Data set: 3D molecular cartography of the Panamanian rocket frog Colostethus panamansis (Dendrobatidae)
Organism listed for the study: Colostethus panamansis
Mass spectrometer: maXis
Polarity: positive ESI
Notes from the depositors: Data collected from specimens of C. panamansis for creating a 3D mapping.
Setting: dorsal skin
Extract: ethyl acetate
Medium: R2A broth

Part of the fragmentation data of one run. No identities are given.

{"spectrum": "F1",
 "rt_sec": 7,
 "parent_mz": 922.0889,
 "peaks": [[142.942,57],[347.044,51],[365.084,78],[366.927,53],[396.841,50],[399.048,50],[462.030,63],[462.072,69],[498.848,77],[514.780,51],[545.958,60],[560.959,55],[764.001,59],[922.091,999]]}

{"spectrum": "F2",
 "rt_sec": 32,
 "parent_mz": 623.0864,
 "peaks": [[289.969,69],[331.984,93],[351.989,100],[394.005,203],[414.012,143],[416.009,129],[456.027,182],[458.024,61],[476.035,206],[478.031,379],[540.053,871],[541.056,110],[558.065,335],[623.087,999]]}

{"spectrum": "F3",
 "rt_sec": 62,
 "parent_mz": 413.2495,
 "peaks": [[112.106,39],[144.114,45],[198.127,199],[199.139,53],[214.124,43],[216.141,999],[217.142,167],[232.145,46],[234.155,369],[236.166,42],[275.187,49],[377.229,152],[395.247,59],[413.250,166]]}

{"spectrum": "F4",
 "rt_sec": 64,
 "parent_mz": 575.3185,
 "peaks": [[198.130,43],[214.128,50],[216.141,999],[217.144,112],[232.138,170],[234.153,594],[378.214,109],[396.221,141],[503.267,59],[521.281,48],[539.289,91],[557.306,199],[558.298,63],[575.314,198]]}

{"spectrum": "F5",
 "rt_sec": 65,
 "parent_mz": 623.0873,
 "peaks": [[289.968,68],[331.984,68],[351.990,90],[394.003,237],[414.012,118],[416.009,115],[456.025,225],[458.031,67],[476.033,221],[478.032,327],[540.053,853],[541.058,156],[558.068,355],[623.088,999]]}

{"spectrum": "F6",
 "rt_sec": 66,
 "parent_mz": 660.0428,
 "peaks": [[122.935,730],[190.931,143],[206.902,136],[226.973,536],[232.929,157],[242.946,999],[248.903,288],[258.927,410],[274.898,190],[300.924,224],[316.893,251],[322.849,127],[384.890,159],[446.920,137]]}

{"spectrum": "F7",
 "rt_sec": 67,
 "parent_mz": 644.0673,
 "peaks": [[106.960,86],[122.935,201],[190.929,76],[206.899,112],[226.970,133],[232.919,107],[236.919,62],[242.946,217],[258.919,139],[288.950,77],[300.919,71],[304.922,69],[332.882,65],[644.070,999]]}

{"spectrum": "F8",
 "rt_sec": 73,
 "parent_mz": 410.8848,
 "peaks": [[122.930,999],[124.928,62],[156.110,32],[190.921,132],[198.122,158],[206.894,58],[216.133,641],[232.127,40],[234.147,123],[395.217,40]]}

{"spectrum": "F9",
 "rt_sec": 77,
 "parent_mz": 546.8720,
 "peaks": [[106.951,79],[122.925,999],[124.924,138],[174.938,112],[190.913,358],[192.910,31],[206.887,105],[242.926,163],[258.902,360],[260.901,48],[274.875,129]]}

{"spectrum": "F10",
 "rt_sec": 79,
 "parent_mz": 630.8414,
 "peaks": [[122.925,999],[190.912,344],[230.140,226],[242.926,233],[246.142,208],[258.902,494],[274.133,206],[274.874,368],[378.067,218],[394.044,177],[579.230,166],[597.260,521],[598.247,202],[615.268,417]]}

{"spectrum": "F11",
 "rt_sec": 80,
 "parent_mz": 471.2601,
 "peaks": [[142.086,287],[164.108,305],[194.120,276],[212.131,999],[225.124,213],[228.126,302],[230.142,587],[246.134,776],[273.147,221],[274.133,221],[369.169,313],[417.191,231],[435.201,450],[453.212,428]]}

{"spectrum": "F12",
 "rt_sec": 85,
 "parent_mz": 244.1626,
 "peaks": [[98.063,97],[112.078,51],[115.053,61],[137.074,75],[139.091,50],[140.071,176],[155.084,560],[157.100,235],[167.086,111],[185.094,999],[186.099,105],[209.097,55],[214.131,65],[227.116,67]]}

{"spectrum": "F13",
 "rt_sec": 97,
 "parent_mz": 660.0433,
 "peaks": [[179.045,287],[189.090,999],[190.095,233],[274.131,174],[317.101,166],[335.007,198],[479.044,496],[605.248,412],[606.252,280],[622.259,230],[623.257,453],[624.253,170],[640.274,188],[641.266,734]]}

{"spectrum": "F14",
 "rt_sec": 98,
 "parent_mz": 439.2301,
 "peaks": [[164.110,475],[170.120,888],[176.111,270],[194.120,507],[212.134,319],[213.131,311],[214.111,999],[216.128,226],[230.142,483],[246.140,252],[274.131,254],[277.141,328],[305.159,287],[337.144,327]]}

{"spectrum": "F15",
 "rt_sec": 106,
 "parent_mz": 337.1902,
 "peaks": [[110.061,139],[112.078,509],[113.080,130],[114.057,418],[114.094,125],[150.095,195],[175.113,124],[187.112,133],[194.086,120],[205.100,108],[207.116,110],[209.132,150],[251.109,248],[253.125,999]]}

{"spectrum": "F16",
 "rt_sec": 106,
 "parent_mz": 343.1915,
 "peaks": [[112.087,54],[116.073,39],[127.090,999],[128.091,76],[141.072,46],[155.085,379],[156.086,61],[189.092,400],[201.093,41],[209.096,48],[257.121,50],[279.095,40],[286.153,62],[290.167,53]]}

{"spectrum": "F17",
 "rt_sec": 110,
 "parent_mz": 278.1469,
 "peaks": [[100.079,196],[112.075,153],[128.073,616],[129.077,112],[130.052,334],[148.063,113],[197.100,102],[198.120,162],[214.114,709],[232.126,318],[241.093,213],[242.109,999],[243.114,141],[260.119,978]]}

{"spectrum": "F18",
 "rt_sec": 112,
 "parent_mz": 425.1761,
 "peaks": [[134.049,510],[162.054,368],[192.073,462],[210.080,307],[212.062,462],[245.084,336],[246.106,339],[255.067,269],[323.098,899],[341.106,999],[342.109,288],[353.109,232],[371.119,276],[389.124,382]]}

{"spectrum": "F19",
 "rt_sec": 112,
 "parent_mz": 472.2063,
 "peaks": [[156.069,336],[160.066,269],[174.079,658],[226.077,479],[246.105,479],[274.098,361],[288.116,333],[292.111,908],[305.117,293],[306.123,446],[316.112,382],[334.126,469],[418.148,589],[436.158,999]]}

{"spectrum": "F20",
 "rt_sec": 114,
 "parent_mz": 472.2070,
 "peaks": [[174.080,527],[226.079,605],[230.110,215],[246.106,351],[274.100,543],[288.121,213],[292.110,747],[305.120,367],[316.115,387],[334.124,479],[408.168,283],[418.146,500],[436.155,999],[437.162,242]]}

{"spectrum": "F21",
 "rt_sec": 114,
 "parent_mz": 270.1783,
 "peaks": [[98.061,107],[110.081,73],[125.047,66],[141.069,139],[164.119,111],[165.105,399],[166.109,81],[183.117,254],[210.131,426],[211.113,999],[212.115,164],[228.146,54],[232.151,52],[253.135,78]]}

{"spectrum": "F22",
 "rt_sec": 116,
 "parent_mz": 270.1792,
 "peaks": [[98.062,92],[110.075,71],[112.089,44],[120.080,42],[141.068,193],[165.108,247],[180.112,48],[183.117,346],[193.102,46],[195.084,40],[209.100,40],[210.127,350],[211.113,999],[212.124,111]]}

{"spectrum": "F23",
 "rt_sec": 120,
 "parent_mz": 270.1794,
 "peaks": [[98.064,82],[120.084,66],[141.069,86],[164.120,74],[165.107,307],[182.133,65],[183.117,284],[210.132,278],[211.114,999],[212.118,164],[236.112,77],[253.135,50]]}

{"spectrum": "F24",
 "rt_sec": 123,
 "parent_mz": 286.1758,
 "peaks": [[115.090,72],[139.054,182],[154.066,74],[175.127,85],[181.102,999],[182.103,68],[187.060,74],[208.115,78],[209.097,515],[210.103,86],[227.109,471],[228.114,73],[251.119,67],[270.136,73]]}

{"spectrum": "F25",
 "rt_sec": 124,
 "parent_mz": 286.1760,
 "peaks": [[116.075,89],[136.078,83],[138.097,73],[139.054,183],[181.103,999],[182.108,110],[199.111,70],[208.115,75],[209.099,913],[210.099,92],[227.110,436],[228.113,89],[251.122,82],[269.138,155]]}

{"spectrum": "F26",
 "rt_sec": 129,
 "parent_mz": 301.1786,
 "peaks": [[127.091,937],[128.073,106],[128.093,124],[141.105,170],[143.040,104],[155.086,999],[156.088,88],[168.083,260],[182.087,210],[198.126,291],[226.124,220],[240.127,122],[244.136,340],[285.131,81]]}

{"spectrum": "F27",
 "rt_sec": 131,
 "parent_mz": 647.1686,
 "peaks": [[97.031,55],[112.056,999],[145.054,73],[167.083,61],[181.099,75],[252.113,57],[262.135,205],[270.134,63],[273.167,77],[296.120,75],[324.068,219],[549.271,58],[595.275,60],[627.273,61]]}

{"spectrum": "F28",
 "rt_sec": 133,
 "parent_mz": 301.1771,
 "peaks": [[122.075,84],[127.090,999],[128.092,155],[141.105,179],[155.088,444],[156.090,94],[168.080,327],[169.107,90],[175.122,70],[182.085,94],[201.064,90],[226.128,193],[244.137,240],[254.132,74]]}

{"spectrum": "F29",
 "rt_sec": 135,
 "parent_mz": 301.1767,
 "peaks": [[127.091,999],[128.093,63],[141.110,126],[155.050,57],[155.088,459],[156.092,56],[168.084,347],[169.095,110],[185.049,51],[216.138,46],[226.132,51],[244.136,193],[245.139,76],[266.109,63]]}

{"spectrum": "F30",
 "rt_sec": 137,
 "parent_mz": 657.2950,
 "peaks": [[216.129,52],[234.145,57],[244.126,188],[245.130,33],[262.139,999],[263.143,159],[280.149,314],[281.155,53]]}

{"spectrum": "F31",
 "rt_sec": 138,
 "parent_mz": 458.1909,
 "peaks": [[146.051,159],[156.074,176],[174.082,430],[203.089,170],[214.078,169],[232.096,205],[260.088,999],[278.101,343],[298.101,158],[302.098,409],[305.122,389],[320.107,318],[404.139,769],[422.147,519]]}

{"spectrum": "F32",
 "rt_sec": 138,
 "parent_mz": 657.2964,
 "peaks": [[216.132,67],[234.145,62],[244.129,137],[262.139,999],[263.145,130],[280.151,384],[281.156,53]]}

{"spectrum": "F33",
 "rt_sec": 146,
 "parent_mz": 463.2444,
 "peaks": [[174.085,157],[205.106,999],[206.108,186],[233.107,308],[235.119,485],[244.135,387],[253.128,603],[263.114,177],[301.163,165],[304.136,155],[379.177,754],[380.176,170],[409.194,209],[427.205,209]]}

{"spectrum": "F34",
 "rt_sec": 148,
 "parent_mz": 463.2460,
 "peaks": [[139.096,148],[155.092,453],[169.106,194],[174.083,155],[205.108,999],[208.118,171],[233.107,378],[235.124,337],[244.140,182],[253.131,524],[304.139,163],[379.181,792],[380.185,215],[409.195,447]]}

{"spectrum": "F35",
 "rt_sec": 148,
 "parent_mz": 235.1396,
 "peaks": [[110.075,999],[116.023,96],[123.063,77],[125.077,93],[126.085,104],[137.072,65],[138.080,117],[154.079,132],[162.110,273],[163.107,104],[166.066,270],[190.097,147],[207.135,246],[217.118,250]]}

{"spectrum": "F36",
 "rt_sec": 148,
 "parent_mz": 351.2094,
 "peaks": [[126.096,404],[164.116,210],[171.085,109],[183.109,97],[188.103,247],[216.135,187],[217.138,121],[221.136,174],[223.160,194],[235.155,100],[267.146,999],[268.140,145],[279.154,103],[334.176,95]]}

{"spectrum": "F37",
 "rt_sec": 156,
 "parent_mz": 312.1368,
 "peaks": [[96.015,100],[96.052,99],[139.064,119],[143.068,123],[154.058,125],[156.071,123],[161.077,154],[176.082,136],[180.081,190],[182.093,123],[200.107,167],[228.080,999],[230.093,203],[276.101,135]]}

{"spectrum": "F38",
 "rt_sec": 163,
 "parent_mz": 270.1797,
 "peaks": [[141.075,74],[165.110,85],[183.122,91],[210.137,53],[211.119,999],[212.122,116]]}

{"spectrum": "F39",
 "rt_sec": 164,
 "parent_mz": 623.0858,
 "peaks": [[289.958,73],[331.971,147],[351.978,86],[393.992,250],[395.988,67],[414.000,165],[415.995,144],[456.012,201],[458.010,67],[476.020,229],[478.016,385],[540.036,999],[541.038,150],[558.048,343]]}

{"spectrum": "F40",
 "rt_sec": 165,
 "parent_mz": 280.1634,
 "peaks": [[127.045,94],[130.091,136],[150.100,103],[154.095,175],[161.079,99],[180.104,80],[198.126,289],[199.124,98],[216.135,999],[217.138,173],[234.149,144],[244.130,481],[245.133,110],[262.146,311]]}

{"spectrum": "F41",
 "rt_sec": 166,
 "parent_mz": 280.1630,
 "peaks": [[143.064,162],[154.093,84],[156.109,80],[161.083,68],[196.107,127],[198.122,362],[199.127,170],[216.135,999],[217.140,133],[234.147,171],[244.130,341],[245.131,93],[262.145,119],[263.148,149]]}

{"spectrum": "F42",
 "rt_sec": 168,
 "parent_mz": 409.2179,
 "peaks": [[148.068,185],[150.098,504],[154.096,107],[180.112,160],[182.128,229],[198.122,309],[216.137,689],[226.083,193],[247.142,140],[325.157,999],[326.164,137],[337.156,92],[355.169,232],[373.181,447]]}

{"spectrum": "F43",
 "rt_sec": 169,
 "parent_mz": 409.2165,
 "peaks": [[148.066,102],[150.100,415],[180.113,185],[182.128,171],[198.124,229],[216.138,516],[226.085,144],[274.107,130],[307.146,92],[325.159,999],[326.163,171],[355.174,258],[373.183,349],[374.188,92]]}

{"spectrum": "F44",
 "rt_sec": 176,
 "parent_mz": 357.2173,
 "peaks": [[112.098,264],[115.092,263],[116.082,167],[130.064,169],[155.093,999],[158.101,316],[175.130,410],[175.152,152],[187.115,152],[210.128,165],[229.144,181],[237.136,147],[313.176,171],[315.193,165]]}

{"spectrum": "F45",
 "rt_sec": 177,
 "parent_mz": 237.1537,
 "peaks": [[103.058,91],[110.079,999],[111.082,52],[122.083,57],[154.085,62],[164.125,323],[165.128,90],[166.067,126],[167.070,72],[181.072,51],[183.079,54],[189.788,79],[210.161,81],[218.129,77]]}

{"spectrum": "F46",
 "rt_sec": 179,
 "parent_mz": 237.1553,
 "peaks": [[95.065,94],[110.078,999],[111.059,120],[111.081,60],[113.044,61],[116.071,43],[120.065,41],[138.074,53],[151.096,52],[152.087,61],[164.129,430],[166.071,187],[209.152,94],[218.104,58]]}

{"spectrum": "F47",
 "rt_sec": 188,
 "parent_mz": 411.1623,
 "peaks": [[122.065,187],[134.053,195],[150.068,162],[152.045,161],[174.093,161],[180.075,218],[194.057,317],[195.092,187],[200.071,159],[249.082,205],[283.114,168],[313.125,220],[327.108,999],[393.134,202]]}

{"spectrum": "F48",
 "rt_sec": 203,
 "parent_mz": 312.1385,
 "peaks": [[110.072,150],[133.042,821],[138.063,213],[143.069,159],[150.071,173],[162.069,313],[164.083,385],[200.105,294],[212.092,299],[228.082,172],[230.097,428],[248.112,741],[276.111,999],[294.120,206]]}

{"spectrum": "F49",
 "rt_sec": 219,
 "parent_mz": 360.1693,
 "peaks": [[123.053,402],[136.089,999],[144.092,72],[146.073,98],[147.059,141],[163.147,89],[165.067,459],[166.074,94],[179.113,84],[182.094,232],[192.119,78],[200.071,77],[227.126,78],[354.199,88]]}

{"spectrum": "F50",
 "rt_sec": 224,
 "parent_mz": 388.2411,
 "peaks": [[125.086,74],[148.087,86],[164.096,77],[179.133,999],[180.136,196],[181.150,60],[207.131,716],[208.140,174],[208.982,74],[209.147,725],[304.192,641],[305.194,170],[334.202,143],[352.213,100]]}

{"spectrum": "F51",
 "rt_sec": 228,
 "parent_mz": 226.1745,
 "peaks": [[97.081,63],[112.085,191],[119.051,52],[125.081,620],[126.087,51],[138.123,54],[148.948,72],[154.087,469],[166.966,85],[180.069,55],[181.155,274],[202.978,63],[209.147,999],[210.147,189]]}

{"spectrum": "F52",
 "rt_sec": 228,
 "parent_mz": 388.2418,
 "peaks": [[125.082,161],[179.133,999],[180.138,118],[207.132,302],[209.145,315],[210.142,66],[226.171,59],[271.159,69],[304.191,751],[305.202,87],[316.193,117],[334.205,94],[370.229,80],[388.247,98]]}

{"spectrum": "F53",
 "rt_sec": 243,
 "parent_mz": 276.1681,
 "peaks": [[98.105,142],[112.052,182],[116.121,94],[135.094,90],[143.134,89],[161.081,93],[168.115,116],[175.135,140],[182.139,124],[212.149,200],[230.162,999],[231.167,185],[258.160,139],[276.170,95]]}

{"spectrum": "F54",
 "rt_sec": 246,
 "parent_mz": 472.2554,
 "peaks": [[112.099,97],[152.093,131],[171.093,116],[187.087,127],[205.102,169],[209.116,212],[223.137,150],[230.159,114],[251.139,106],[259.161,112],[268.167,274],[343.207,187],[344.200,145],[472.261,999]]}

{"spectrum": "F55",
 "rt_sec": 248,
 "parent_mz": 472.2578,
 "peaks": [[113.084,125],[148.075,135],[154.081,91],[159.097,129],[173.113,94],[187.091,100],[187.123,193],[205.104,150],[209.115,158],[251.136,133],[268.165,230],[308.164,91],[343.205,458],[472.263,999]]}

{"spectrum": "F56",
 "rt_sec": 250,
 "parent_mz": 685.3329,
 "peaks": [[230.160,87],[248.170,41],[258.159,119],[276.173,999],[277.175,110],[294.184,337],[295.192,39],[622.092,91]]}

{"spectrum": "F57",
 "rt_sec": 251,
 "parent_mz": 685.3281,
 "peaks": [[230.161,88],[248.177,58],[258.157,88],[276.172,999],[277.178,119],[294.184,252]]}

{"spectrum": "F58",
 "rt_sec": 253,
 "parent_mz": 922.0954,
 "peaks": [[215.139,70],[271.045,72],[332.919,76],[350.931,103],[368.938,77],[430.123,278],[430.902,368],[432.125,89],[448.122,87],[528.106,262],[528.891,89],[530.107,79],[530.164,76],[922.103,999]]}

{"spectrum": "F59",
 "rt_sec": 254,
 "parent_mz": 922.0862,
 "peaks": [[186.093,88],[196.983,79],[312.036,98],[332.923,142],[337.063,94],[350.936,375],[430.136,164],[430.907,999],[436.150,89],[448.920,177],[528.137,79],[578.322,97],[675.375,81],[790.084,81]]}

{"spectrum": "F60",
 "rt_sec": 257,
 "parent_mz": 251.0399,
 "peaks": [[110.045,153],[128.057,79],[135.912,31],[136.027,140],[153.056,999],[154.042,161],[155.040,35],[190.975,36]]}

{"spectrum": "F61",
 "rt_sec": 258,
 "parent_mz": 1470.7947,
 "peaks": [[98.993,61],[196.981,989],[294.182,118],[294.969,769],[295.185,67],[392.956,999],[490.945,863],[588.934,616],[686.924,266],[784.896,154],[882.895,127],[980.882,92],[1078.849,61],[1176.860,89]]}

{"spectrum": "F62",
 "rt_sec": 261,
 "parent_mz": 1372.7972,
 "peaks": [[98.996,61],[196.981,999],[251.042,63],[294.188,147],[294.967,816],[295.189,74],[392.955,998],[485.224,60],[490.942,821],[588.932,584],[641.845,52],[686.919,308],[784.907,96],[980.870,60]]}

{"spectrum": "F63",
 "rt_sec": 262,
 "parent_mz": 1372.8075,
 "peaks": [[98.996,70],[196.982,716],[294.183,196],[294.971,999],[295.194,82],[392.956,889],[394.957,56],[490.948,836],[588.934,521],[590.950,46],[686.924,240],[784.916,119],[786.901,47],[882.911,92]]}

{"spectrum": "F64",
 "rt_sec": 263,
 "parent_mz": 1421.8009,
 "peaks": [[196.982,999],[294.187,107],[294.969,929],[344.166,114],[349.031,116],[392.955,889],[447.019,105],[490.945,673],[588.933,586],[641.843,142],[686.920,362],[784.901,247],[882.875,160],[980.874,107]]}

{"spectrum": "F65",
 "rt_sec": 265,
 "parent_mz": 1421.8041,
 "peaks": [[98.996,207],[117.004,79],[196.982,999],[251.042,114],[294.969,710],[296.966,70],[392.956,788],[490.945,417],[588.936,611],[600.048,64],[686.923,254],[784.902,186],[882.894,222],[980.880,192]]}

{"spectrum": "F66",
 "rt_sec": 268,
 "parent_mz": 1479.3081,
 "peaks": [[196.982,999],[286.233,68],[294.973,571],[392.959,388],[414.945,106],[490.942,274],[588.930,193],[605.966,123],[703.961,68],[784.915,86],[882.906,79],[899.920,98],[904.868,87],[997.934,70]]}

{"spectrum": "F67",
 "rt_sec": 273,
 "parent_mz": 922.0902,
 "peaks": [[332.920,222],[350.932,789],[368.967,119],[411.244,97],[416.919,168],[430.126,419],[430.909,999],[434.003,89],[434.907,109],[436.920,89],[444.114,88],[448.149,148],[448.914,221],[528.115,275]]}

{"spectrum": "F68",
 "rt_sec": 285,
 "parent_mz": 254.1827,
 "peaks": [[98.071,146],[125.083,123],[166.153,55],[167.139,408],[168.145,43],[194.151,507],[195.136,999],[196.138,153],[197.149,41],[220.137,45]]}

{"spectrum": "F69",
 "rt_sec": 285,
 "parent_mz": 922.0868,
 "peaks": [[218.970,77],[235.155,85],[332.930,231],[334.940,106],[350.947,263],[430.912,999],[431.241,82],[445.887,239],[527.816,84],[528.911,105],[532.820,78],[543.912,93],[577.841,80],[678.881,80]]}

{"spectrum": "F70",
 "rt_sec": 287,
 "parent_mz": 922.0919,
 "peaks": [[218.969,166],[294.182,101],[332.918,109],[333.210,121],[348.893,101],[350.941,754],[416.903,284],[427.852,98],[430.133,192],[430.910,999],[431.135,121],[431.172,101],[445.876,265],[528.905,237]]}

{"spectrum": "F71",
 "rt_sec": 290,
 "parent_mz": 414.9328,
 "peaks": [[120.980,999],[129.081,47],[138.994,85],[149.078,44],[203.106,41],[218.974,193],[238.961,41],[244.162,123],[256.973,107],[271.157,49],[296.121,50],[318.929,72],[336.945,112],[339.202,49]]}

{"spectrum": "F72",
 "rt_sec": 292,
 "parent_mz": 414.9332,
 "peaks": [[120.981,999],[138.995,55],[149.080,111],[155.099,64],[171.094,77],[218.971,338],[244.158,145],[256.967,63],[268.160,76],[301.189,69],[318.939,84],[334.957,45],[336.945,217],[339.222,52]]}

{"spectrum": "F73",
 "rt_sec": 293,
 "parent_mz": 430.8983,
 "peaks": [[110.962,43],[136.949,56],[146.061,34],[154.957,277],[172.973,132],[190.985,358],[191.017,42],[216.925,57],[234.932,133],[252.948,241],[270.964,999],[288.976,106],[387.177,39],[412.229,35]]}

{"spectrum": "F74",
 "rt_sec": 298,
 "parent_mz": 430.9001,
 "peaks": [[120.981,126],[136.948,245],[154.960,173],[155.100,86],[172.973,183],[190.982,392],[201.109,95],[212.164,86],[234.938,229],[252.951,670],[265.921,89],[270.960,999],[288.980,180],[317.185,79]]}

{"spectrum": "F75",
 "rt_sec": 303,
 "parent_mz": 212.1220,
 "peaks": [[98.074,74],[118.933,44],[125.086,999],[126.093,112],[130.101,45],[130.950,41],[153.083,101],[154.094,51],[174.941,54],[185.985,49],[188.952,41],[192.984,51],[195.099,62],[202.986,46]]}

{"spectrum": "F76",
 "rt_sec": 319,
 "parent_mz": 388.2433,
 "peaks": [[112.107,96],[170.137,101],[179.144,999],[180.149,78],[187.138,101],[202.121,93],[207.138,344],[209.155,515],[210.040,80],[210.158,96],[304.210,563],[311.186,110],[334.216,215],[352.230,94]]}

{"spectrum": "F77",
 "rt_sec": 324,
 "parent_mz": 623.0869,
 "peaks": [[287.989,58],[289.984,87],[331.999,144],[352.010,86],[394.026,236],[414.034,156],[416.030,165],[456.052,245],[458.046,81],[476.060,256],[478.056,388],[540.081,999],[541.086,126],[558.096,336]]}

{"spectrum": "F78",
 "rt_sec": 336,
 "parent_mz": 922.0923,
 "peaks": [[173.036,217],[185.121,246],[286.905,187],[326.183,187],[348.125,219],[352.095,203],[383.033,999],[399.283,227],[477.096,263],[533.668,244],[550.911,244],[555.066,263],[610.023,233],[652.390,190]]}

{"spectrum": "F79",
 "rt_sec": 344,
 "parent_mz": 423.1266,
 "peaks": [[97.041,224],[98.997,999],[145.029,89],[145.068,545],[147.077,116],[163.085,231],[167.088,132],[225.970,122],[249.200,95],[251.185,328],[252.190,226],[272.863,102],[308.985,94],[323.858,101]]}

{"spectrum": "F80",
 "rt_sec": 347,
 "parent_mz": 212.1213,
 "peaks": [[114.110,43],[125.089,999],[126.093,126],[136.939,52],[137.115,43],[138.146,40],[153.088,82],[166.969,84],[167.945,42],[168.081,82],[169.092,47],[186.090,147],[195.105,297],[203.002,67]]}

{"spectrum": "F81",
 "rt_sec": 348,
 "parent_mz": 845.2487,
 "peaks": [[127.058,163],[145.069,419],[163.083,202],[164.082,68],[173.046,82],[225.045,204],[251.200,52],[261.074,999],[289.132,79],[325.159,504],[347.141,62],[348.143,60],[423.141,87],[445.146,50]]}

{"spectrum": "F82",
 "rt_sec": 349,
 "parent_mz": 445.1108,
 "peaks": [[110.076,45],[127.057,49],[129.119,44],[152.080,154],[185.067,81],[216.160,60],[221.089,43],[262.161,54],[307.189,55],[347.144,999],[348.142,124],[374.990,42],[388.217,52],[406.224,80]]}

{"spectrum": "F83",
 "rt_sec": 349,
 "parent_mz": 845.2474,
 "peaks": [[97.043,38],[98.997,214],[145.070,431],[163.083,518],[164.079,54],[181.091,38],[225.047,276],[261.074,999],[262.080,51],[263.086,38],[289.135,70],[325.161,649],[326.159,53],[487.238,45]]}

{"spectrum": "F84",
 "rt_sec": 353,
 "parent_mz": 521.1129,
 "peaks": [[98.998,999],[117.002,91],[127.056,342],[145.069,495],[163.080,173],[199.050,87],[225.046,105],[232.020,87],[261.076,294],[269.180,101],[309.051,88],[315.006,112],[332.008,100],[446.275,166]]}

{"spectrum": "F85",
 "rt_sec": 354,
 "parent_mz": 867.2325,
 "peaks": [[347.145,999],[348.148,103],[445.136,158]]}

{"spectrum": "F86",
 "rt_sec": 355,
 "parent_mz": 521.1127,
 "peaks": [[97.042,196],[98.997,999],[99.059,110],[109.046,97],[117.010,177],[127.055,308],[145.070,531],[163.082,154],[195.036,121],[196.988,83],[225.049,331],[261.070,302],[276.037,101],[464.297,89]]}

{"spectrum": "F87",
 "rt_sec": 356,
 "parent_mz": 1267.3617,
 "peaks": [[127.057,69],[145.071,149],[163.082,155],[261.072,598],[325.159,999],[326.162,116],[423.150,519],[424.152,120],[487.233,278],[521.130,67],[585.233,126],[649.312,347],[747.304,192],[845.286,117]]}

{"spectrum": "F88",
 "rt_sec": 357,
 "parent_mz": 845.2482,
 "peaks": [[97.044,38],[98.998,187],[127.056,93],[145.069,452],[146.074,47],[163.084,622],[164.082,32],[225.046,263],[261.074,999],[262.077,100],[289.134,66],[325.158,559],[326.168,79],[423.148,59]]}

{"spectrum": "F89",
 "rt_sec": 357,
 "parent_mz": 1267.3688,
 "peaks": [[127.058,76],[145.072,97],[163.084,167],[261.073,575],[325.159,999],[326.165,199],[423.149,733],[424.152,199],[451.209,79],[487.237,439],[649.310,327],[650.325,88],[747.305,338],[845.284,89]]}

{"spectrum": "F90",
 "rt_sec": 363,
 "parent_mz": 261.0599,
 "peaks": [[97.030,102],[98.998,999],[117.014,77],[130.050,69],[139.071,60],[141.121,65],[142.091,64],[145.068,63],[152.138,63],[154.972,78],[179.041,66],[197.119,118],[212.145,63],[231.968,64]]}

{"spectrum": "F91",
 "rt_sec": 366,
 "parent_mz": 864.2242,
 "peaks": [[163.082,41],[261.073,320],[325.159,164],[326.165,49],[347.143,999],[348.149,98],[423.153,43],[424.243,47],[442.252,30],[445.135,675],[446.137,49],[461.107,47],[769.293,53],[785.245,42]]}
